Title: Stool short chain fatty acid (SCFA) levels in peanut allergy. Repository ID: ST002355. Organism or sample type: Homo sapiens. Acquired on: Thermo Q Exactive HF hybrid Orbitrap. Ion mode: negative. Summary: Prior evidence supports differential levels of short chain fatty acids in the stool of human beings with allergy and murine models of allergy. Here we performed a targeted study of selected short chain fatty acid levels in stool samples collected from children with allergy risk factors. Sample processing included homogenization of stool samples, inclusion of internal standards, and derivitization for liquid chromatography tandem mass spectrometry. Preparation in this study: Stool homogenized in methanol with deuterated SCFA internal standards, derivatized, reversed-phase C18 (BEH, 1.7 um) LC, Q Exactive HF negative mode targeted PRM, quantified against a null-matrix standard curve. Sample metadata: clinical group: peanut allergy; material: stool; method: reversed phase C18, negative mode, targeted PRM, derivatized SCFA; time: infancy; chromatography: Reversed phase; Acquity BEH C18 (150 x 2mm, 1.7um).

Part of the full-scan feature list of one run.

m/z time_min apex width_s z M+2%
377.103 9.02 6.6e3 2 - -
273.171 9.02 5.2e3 3 - -
415.217 9.03 1.0e4 2 - -
409.131 9.04 1.4e4 4 - -
257.819 9.04 1.1e4 57 - -
404.122 9.04 1.0e4 3 - -
171.831 9.04 6.4e3 2 - -
294.110 9.04 5.9e3 2 - -
179.902 9.04 5.2e3 8 - -
287.079 9.05 1.6e4 3 - -
210.937 9.05 6.5e3 25 - -
310.862 9.05 5.4e3 3 - -
331.072 9.06 1.3e4 3 - -
304.053 9.06 5.5e3 2 - -
169.050 9.06 5.7e3 7 - -
365.889 9.06 6.8e3 13 - -
311.096 9.07 2.2e4 5 - -
254.906 9.07 6.4e3 11 - -
190.014 9.07 5.3e3 4 - -
487.238 9.08 2.8e4 3 1 -
272.017 9.08 9.3e3 4 - -
235.995 9.08 5.7e3 2 - -
287.150 9.08 5.2e3 2 - -
190.947 9.09 8.3e3 58 - -
461.160 9.09 5.2e3 17 - -
171.831 9.09 5.3e3 2 - -
369.174 9.09 5.2e3 5 - -
387.106 9.10 1.5e4 3 - -
229.901 9.10 5.4e3 2 - -
367.159 9.10 9.9e3 3 - -
328.131 9.10 5.4e3 5 - -
262.912 9.10 2.9e4 62 - -
358.178 9.10 1.7e4 5 - -
174.996 9.10 1.3e4 8 - -
235.990 9.10 9.2e3 15 - -
212.911 9.10 6.8e3 38 - -
273.923 9.10 6.5e3 2 - -
185.043 9.10 5.6e3 13 - -
190.904 9.11 6.3e3 11 - -
318.875 9.11 8.0e3 57 - -
